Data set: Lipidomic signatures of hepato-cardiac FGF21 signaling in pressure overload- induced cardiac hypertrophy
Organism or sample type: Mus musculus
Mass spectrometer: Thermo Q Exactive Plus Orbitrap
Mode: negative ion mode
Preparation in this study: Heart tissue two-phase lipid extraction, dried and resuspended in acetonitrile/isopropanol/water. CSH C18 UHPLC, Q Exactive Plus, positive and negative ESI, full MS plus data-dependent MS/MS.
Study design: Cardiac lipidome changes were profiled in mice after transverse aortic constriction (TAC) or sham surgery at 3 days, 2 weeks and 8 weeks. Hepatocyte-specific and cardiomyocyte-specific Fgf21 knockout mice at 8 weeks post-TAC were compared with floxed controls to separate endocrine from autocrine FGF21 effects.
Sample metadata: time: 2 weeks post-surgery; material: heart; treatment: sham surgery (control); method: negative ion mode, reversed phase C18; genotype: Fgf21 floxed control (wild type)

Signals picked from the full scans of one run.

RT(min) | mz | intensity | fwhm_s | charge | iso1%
16.99 | 368.9998 | 7.9e4 | 24 | - | -
16.99 | 200.8920 | 7.2e4 | 13 | - | -
17.00 | 209.8221 | 1.4e5 | 33 | - | -
17.02 | 423.0082 | 8.0e4 | 85 | - | -
17.02 | 918.8509 | 7.3e4 | 3 | - | -
17.04 | 276.9917 | 8.4e4 | 37 | - | -
17.05 | 279.8721 | 8.8e4 | 62 | - | -
17.05 | 194.9878 | 8.6e4 | 15 | - | -
17.09 | 402.8816 | 6.9e4 | 34 | - | -
17.10 | 164.8383 | 9.4e4 | 4 | - | -
17.14 | 277.8750 | 2.3e5 | 81 | 1 | 25
17.18 | 259.0012 | 1.1e5 | 140 | - | -
17.19 | 932.8674 | 1.5e5 | 4 | 1 | 83
17.20 | 373.0111 | 1.0e5 | 168 | - | -
17.21 | 433.0120 | 6.6e4 | 84 | - | -
17.22 | 469.0297 | 7.6e4 | 105 | - | -
17.24 | 323.0140 | 8.2e4 | 116 | - | -
17.25 | 193.8529 | 1.6e5 | 6 | - | -
17.25 | 253.7939 | 1.6e5 | 8 | - | -
17.25 | 222.8403 | 1.2e5 | 8 | - | -
17.25 | 244.9531 | 1.2e5 | 5 | - | -
17.25 | 157.8998 | 1.0e5 | 11 | - | -
17.25 | 185.9103 | 1.0e5 | 13 | - | -
17.25 | 180.8585 | 9.6e4 | 7 | - | -
17.25 | 197.9623 | 7.5e4 | 5 | - | -
17.25 | 241.8565 | 6.7e4 | 6 | - | -
17.27 | 247.8923 | 3.5e5 | 62 | - | -
17.27 | 234.8197 | 3.3e5 | 6 | - | -
17.27 | 194.8525 | 2.9e5 | 6 | - | -
17.27 | 174.8279 | 1.9e5 | 6 | - | -
17.27 | 162.8413 | 1.7e5 | 6 | - | -
17.27 | 164.8384 | 1.3e5 | 8 | - | -
17.27 | 236.8167 | 1.2e5 | 6 | - | -
17.27 | 246.8950 | 1.1e5 | 62 | - | -
17.27 | 255.7910 | 1.1e5 | 8 | - | -
17.27 | 235.8198 | 9.3e4 | 9 | - | -
17.29 | 353.0049 | 6.6e4 | 22 | - | -
17.31 | 339.0091 | 7.6e4 | 17 | - | -
17.32 | 341.0046 | 1.0e5 | 174 | - | -
17.34 | 391.0019 | 7.3e4 | 94 | - | -
17.36 | 192.9886 | 7.9e4 | 153 | - | -
17.37 | 308.9983 | 8.1e4 | 115 | - | -
17.53 | 291.0077 | 8.7e4 | 137 | - | -
17.53 | 332.9987 | 6.4e4 | 73 | - | -
17.54 | 218.9880 | 1.2e5 | 5 | - | -
17.54 | 164.8383 | 9.4e4 | 6 | - | -
17.67 | 218.9881 | 1.2e5 | 22 | - | -
17.68 | 286.0107 | 7.0e4 | 11 | - | -
17.69 | 226.9945 | 8.8e4 | 135 | - | -
17.76 | 186.9979 | 7.1e4 | 164 | - | -
17.90 | 244.9853 | 6.5e4 | 132 | - | -
17.90 | 443.8239 | 6.4e4 | 88 | - | -
18.02 | 358.9955 | 7.0e4 | 136 | - | -
18.03 | 218.9881 | 1.2e5 | 4 | - | -
18.06 | 286.0107 | 9.0e4 | 10 | - | -
18.20 | 255.8223 | 6.4e4 | 48 | - | -
18.22 | 222.8840 | 3.5e5 | 3 | - | -
18.22 | 164.8383 | 1.1e5 | 9 | - | -
18.31 | 261.7753 | 1.3e5 | 51 | - | -
18.32 | 323.8119 | 6.7e4 | 64 | - | -
18.33 | 319.8176 | 1.8e5 | 65 | - | -
18.34 | 160.8409 | 6.6e4 | 71 | - | -
18.40 | 1304.1317 | 1.1e5 | 3 | 1 | 90
18.40 | 263.7725 | 1.1e5 | 62 | - | -
18.42 | 609.5585 | 8.9e4 | 64 | 1 | 44
18.43 | 164.8383 | 1.2e5 | 6 | - | -
18.43 | 220.8725 | 1.0e5 | 5 | - | -
18.44 | 155.8645 | 2.9e5 | 32 | - | -
18.44 | 167.8333 | 2.5e5 | 5 | - | -
18.44 | 234.8197 | 1.6e5 | 4 | - | -
18.44 | 162.8413 | 1.5e5 | 5 | - | -
18.44 | 174.8279 | 1.2e5 | 6 | - | -
18.44 | 218.9881 | 1.0e5 | 81 | - | -
18.44 | 218.8771 | 1.0e5 | 4 | - | -
18.44 | 193.8148 | 9.9e4 | 56 | - | -
18.44 | 217.9005 | 9.8e4 | 4 | - | -
18.44 | 193.8529 | 9.4e4 | 4 | - | -
18.44 | 174.8262 | 7.3e4 | 6 | - | -
18.44 | 257.8194 | 6.8e4 | 8 | - | -
18.45 | 321.8147 | 1.8e5 | 59 | - | -
18.45 | 265.1483 | 7.7e4 | 53 | - | -
18.46 | 201.8013 | 2.1e5 | 58 | - | -
18.46 | 581.5274 | 1.2e5 | 40 | - | -
18.46 | 325.1810 | 7.1e4 | 71 | - | -
18.47 | 379.2695 | 7.9e4 | 75 | - | -
18.51 | 633.5588 | 6.5e4 | 53 | 1 | 33
18.56 | 207.1384 | 1.4e5 | 103 | - | -
18.57 | 312.1728 | 8.7e4 | 54 | - | -
18.59 | 162.8380 | 6.4e4 | 53 | - | -
18.60 | 340.2041 | 8.1e4 | 56 | - | -
18.62 | 326.1885 | 1.1e5 | 56 | - | -
18.62 | 164.8383 | 1.0e5 | 4 | - | -
18.64 | 286.0108 | 6.9e4 | 13 | - | -
18.66 | 505.3333 | 8.1e4 | 64 | - | -
18.73 | 164.8384 | 7.2e4 | 6 | - | -
18.76 | 180.8586 | 8.9e4 | 42 | - | -
18.79 | 339.2007 | 3.4e5 | 66 | - | -
18.79 | 459.3278 | 8.2e4 | 68 | - | -
18.97 | 422.3287 | 1.9e5 | 4 | 1 | 21
18.97 | 187.9410 | 1.5e5 | 23 | - | -
